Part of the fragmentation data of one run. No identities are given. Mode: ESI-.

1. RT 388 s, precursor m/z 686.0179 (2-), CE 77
223.0199; 9 | 246.9813; 100 | 247.9848; 4 | 305.0237; 6 | 328.9844; 76
352.9442; 5 | 358.0102; 8 | 410.9869; 74 | 411.9910; 5 | 492.9903; 22
574.9929; 11 | 656.9978; 4

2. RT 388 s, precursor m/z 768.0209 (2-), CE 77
223.0200; 12 | 246.9813; 100 | 247.9843; 4 | 305.0231; 9 | 328.9844; 77
329.9879; 5 | 352.9458; 4 | 410.9869; 69 | 411.9906; 5 | 492.9902; 26
574.9934; 20 | 656.9965; 7

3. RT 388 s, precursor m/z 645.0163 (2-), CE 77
141.0171; 100 | 223.0207; 5 | 246.9814; 81 | 270.9435; 8 | 328.9845; 59
352.9454; 11 | 410.9872; 63 | 411.9913; 4 | 434.9482; 6 | 492.9900; 12
516.9554; 5 | 574.9952; 7 | 598.9562; 4

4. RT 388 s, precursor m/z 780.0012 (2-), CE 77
188.9395; 7 | 204.9708; 7 | 246.9814; 29 | 247.9850; 7 | 270.9426; 33
328.9846; 18 | 329.9877; 7 | 352.9450; 100 | 410.9866; 8 | 434.9482; 64
516.9514; 28 | 598.9548; 53 | 680.9578; 48 | 762.9611; 18

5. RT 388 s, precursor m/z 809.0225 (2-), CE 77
223.0202; 15 | 246.9813; 100 | 247.9844; 4 | 305.0233; 14 | 328.9845; 85
329.9880; 6 | 352.9444; 5 | 410.9870; 85 | 411.9884; 5 | 492.9903; 31
574.9938; 27 | 656.9969; 13 | 738.9995; 5

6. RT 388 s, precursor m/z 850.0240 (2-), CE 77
223.0202; 17 | 246.9813; 100 | 305.0232; 17 | 328.9845; 82 | 329.9883; 6
352.9460; 4 | 387.0266; 5 | 410.9870; 74 | 411.9901; 4 | 440.0135; 4
492.9903; 30 | 574.9935; 30 | 656.9966; 15 | 739.0016; 4

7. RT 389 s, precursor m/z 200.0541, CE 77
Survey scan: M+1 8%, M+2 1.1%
72.0091; 27 | 74.0248; 12 | 118.0511; 100

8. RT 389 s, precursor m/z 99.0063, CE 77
59.0139; 100

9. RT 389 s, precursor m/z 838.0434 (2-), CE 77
188.9390; 14 | 200.0539; 17 | 223.0202; 79 | 246.9833; 23 | 305.0230; 100
328.9842; 31 | 378.4661; 12 | 387.0250; 50 | 400.8686; 23 | 469.0314; 17
482.8719; 37 | 564.8740; 17 | 810.8899; 13 | 1303.2372; 12

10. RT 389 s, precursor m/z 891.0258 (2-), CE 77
188.9395; 100 | 223.0201; 31 | 246.9817; 83 | 305.0238; 27 | 328.9845; 78
410.9879; 57 | 434.9500; 23 | 492.9942; 27 | 506.8360; 31 | 574.9958; 27
588.8355; 35 | 656.9966; 25 | 742.6498; 22 | 883.4819; 21

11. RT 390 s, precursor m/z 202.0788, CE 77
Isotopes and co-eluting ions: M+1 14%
61.9884; 100 | 118.0510; 14

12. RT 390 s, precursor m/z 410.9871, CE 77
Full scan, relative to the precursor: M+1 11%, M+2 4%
59.0139; 68 | 141.0170; 71 | 164.9781; 5 | 246.9813; 100

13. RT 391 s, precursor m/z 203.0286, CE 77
61.9884; 100 | 118.0511; 14

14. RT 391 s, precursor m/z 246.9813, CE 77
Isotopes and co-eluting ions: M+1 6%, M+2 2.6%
59.0139; 100 | 141.0170; 43

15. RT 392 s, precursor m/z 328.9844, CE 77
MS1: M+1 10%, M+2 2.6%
59.0139; 100 | 141.0170; 87 | 164.9782; 6 | 246.9813; 35

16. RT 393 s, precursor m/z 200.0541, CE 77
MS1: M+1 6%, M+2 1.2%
72.0091; 30 | 74.0248; 12 | 118.0510; 100

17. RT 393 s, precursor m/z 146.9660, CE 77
61.9884; 100

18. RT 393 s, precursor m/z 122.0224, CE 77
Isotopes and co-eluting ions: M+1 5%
40.0193; 100 | 72.0003; 10 | 94.0301; 14 | 106.1240; 9 | 122.0251; 24

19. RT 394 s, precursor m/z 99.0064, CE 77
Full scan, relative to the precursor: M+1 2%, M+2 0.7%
59.0139; 100

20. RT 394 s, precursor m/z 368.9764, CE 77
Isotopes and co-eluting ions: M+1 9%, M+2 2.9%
59.0139; 79 | 99.0064; 9 | 141.0170; 17 | 188.9393; 7 | 204.9707; 100
246.9816; 9 | 286.9736; 5

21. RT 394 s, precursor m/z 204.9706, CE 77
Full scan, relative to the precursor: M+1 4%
59.0139; 100 | 99.0064; 12

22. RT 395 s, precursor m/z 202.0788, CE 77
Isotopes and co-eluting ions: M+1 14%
61.9884; 100 | 118.0511; 13

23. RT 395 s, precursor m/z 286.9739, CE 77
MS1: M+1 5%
59.0139; 100 | 99.0064; 13 | 141.0169; 7 | 204.9708; 45

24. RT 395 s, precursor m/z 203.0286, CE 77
61.9883; 100 | 118.0510; 12

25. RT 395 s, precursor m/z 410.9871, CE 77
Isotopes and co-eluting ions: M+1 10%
59.0138; 70 | 141.0169; 75 | 164.9781; 6 | 246.9811; 100

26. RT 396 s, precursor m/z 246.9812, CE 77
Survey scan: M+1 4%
59.0139; 100 | 141.0170; 39

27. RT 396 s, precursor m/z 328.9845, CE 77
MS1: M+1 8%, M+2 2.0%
59.0138; 100 | 141.0170; 85 | 164.9781; 6 | 246.9813; 33

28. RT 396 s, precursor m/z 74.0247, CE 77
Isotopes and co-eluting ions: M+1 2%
74.0247; 100

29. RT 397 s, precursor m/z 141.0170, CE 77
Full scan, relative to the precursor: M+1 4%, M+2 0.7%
59.0139; 100

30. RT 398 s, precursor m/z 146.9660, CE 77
61.9884; 100

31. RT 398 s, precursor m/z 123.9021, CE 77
41.9985; 4 | 61.9882; 1 | 79.9573; 1 | 94.0302; 1 | 110.1421; 1
123.9022; 100

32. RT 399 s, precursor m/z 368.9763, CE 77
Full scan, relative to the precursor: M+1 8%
59.0138; 68 | 99.0064; 7 | 141.0170; 16 | 188.9393; 13 | 204.9706; 100
246.9812; 6 | 286.9740; 5

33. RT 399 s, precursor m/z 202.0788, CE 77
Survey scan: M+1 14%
61.9884; 100 | 118.0510; 12

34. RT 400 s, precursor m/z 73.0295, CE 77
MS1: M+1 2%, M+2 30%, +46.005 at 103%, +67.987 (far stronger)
44.9982; 3 | 73.0295; 100

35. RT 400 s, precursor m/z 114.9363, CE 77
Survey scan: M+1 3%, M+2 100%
59.0139; 4 | 71.0139; 4 | 71.0503; 67 | 114.9365; 100

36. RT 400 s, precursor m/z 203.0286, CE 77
61.9883; 100 | 118.0510; 15

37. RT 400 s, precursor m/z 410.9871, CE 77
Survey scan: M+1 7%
59.0138; 69 | 141.0170; 79 | 164.9782; 5 | 246.9812; 100

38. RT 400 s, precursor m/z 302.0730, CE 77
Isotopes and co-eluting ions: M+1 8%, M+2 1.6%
59.0139; 5 | 61.9883; 100

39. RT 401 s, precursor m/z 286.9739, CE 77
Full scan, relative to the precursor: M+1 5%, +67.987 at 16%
59.0138; 100 | 59.9853; 4 | 99.0063; 10 | 141.0170; 5 | 188.9390; 12
204.9706; 58 | 232.9247; 5

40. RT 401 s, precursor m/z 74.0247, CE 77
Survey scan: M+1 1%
74.0248; 100

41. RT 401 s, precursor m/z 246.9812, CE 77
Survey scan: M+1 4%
59.0138; 100 | 141.0170; 41

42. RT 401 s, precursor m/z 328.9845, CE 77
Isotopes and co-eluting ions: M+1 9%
59.0138; 100 | 78.9591; 5 | 141.0170; 78 | 145.0143; 4 | 164.9784; 5
246.9812; 29

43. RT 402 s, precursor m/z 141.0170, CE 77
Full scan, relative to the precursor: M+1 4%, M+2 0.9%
59.0139; 100

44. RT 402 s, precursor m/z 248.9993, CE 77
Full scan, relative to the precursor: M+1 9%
86.9699; 11 | 166.9961; 100

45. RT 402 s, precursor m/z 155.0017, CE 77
59.0139; 100 | 76.9702; 15

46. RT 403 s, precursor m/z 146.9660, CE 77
61.9884; 100

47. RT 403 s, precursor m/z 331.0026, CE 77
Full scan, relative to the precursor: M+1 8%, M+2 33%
78.9591; 11 | 86.9701; 8 | 166.9962; 100 | 171.0067; 8 | 248.9993; 19

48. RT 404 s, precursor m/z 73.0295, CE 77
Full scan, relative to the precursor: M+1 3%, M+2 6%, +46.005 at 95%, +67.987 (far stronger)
44.9982; 3 | 73.0295; 100

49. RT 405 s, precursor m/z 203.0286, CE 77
61.9883; 100 | 99.0451; 4 | 118.0510; 14

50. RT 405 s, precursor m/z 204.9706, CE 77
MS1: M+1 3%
59.0138; 100 | 99.0063; 12

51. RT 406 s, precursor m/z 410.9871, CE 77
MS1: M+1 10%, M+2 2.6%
59.0138; 71 | 141.0169; 78 | 164.9783; 6 | 246.9812; 100

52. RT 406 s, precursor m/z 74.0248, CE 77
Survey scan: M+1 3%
74.0248; 100

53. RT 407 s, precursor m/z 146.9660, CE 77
41.9986; 5 | 61.9884; 100

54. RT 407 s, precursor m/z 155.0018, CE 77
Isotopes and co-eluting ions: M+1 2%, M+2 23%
41.9987; 4 | 59.0139; 100 | 76.9701; 6

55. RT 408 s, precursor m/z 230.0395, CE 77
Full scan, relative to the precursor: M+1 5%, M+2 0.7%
61.9884; 100 | 127.0513; 4 | 145.0619; 23

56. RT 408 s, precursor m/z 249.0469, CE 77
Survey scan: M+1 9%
150.0173; 10 | 167.0438; 100

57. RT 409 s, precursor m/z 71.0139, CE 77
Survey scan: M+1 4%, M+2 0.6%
71.0139; 100 | 71.0503; 1

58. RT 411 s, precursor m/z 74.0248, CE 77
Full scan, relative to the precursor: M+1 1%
74.0248; 100

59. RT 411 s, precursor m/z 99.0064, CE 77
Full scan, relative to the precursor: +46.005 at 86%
55.0190; 8 | 59.0139; 100

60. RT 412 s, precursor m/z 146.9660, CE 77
61.9884; 100

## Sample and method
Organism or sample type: Mus musculus
MS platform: Thermo orbitrap exploris 240
Sample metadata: genotype: control (empty vector); material: differentiated brown adipocytes; treatment: unlabeled BCAA; chromatography: HILIC; ACQUITY UPLC BEH Amide (100 × 2.1mm, 1.7um)
Project: 13C BCAA tracing in differentiated brown adipocyte
Accession: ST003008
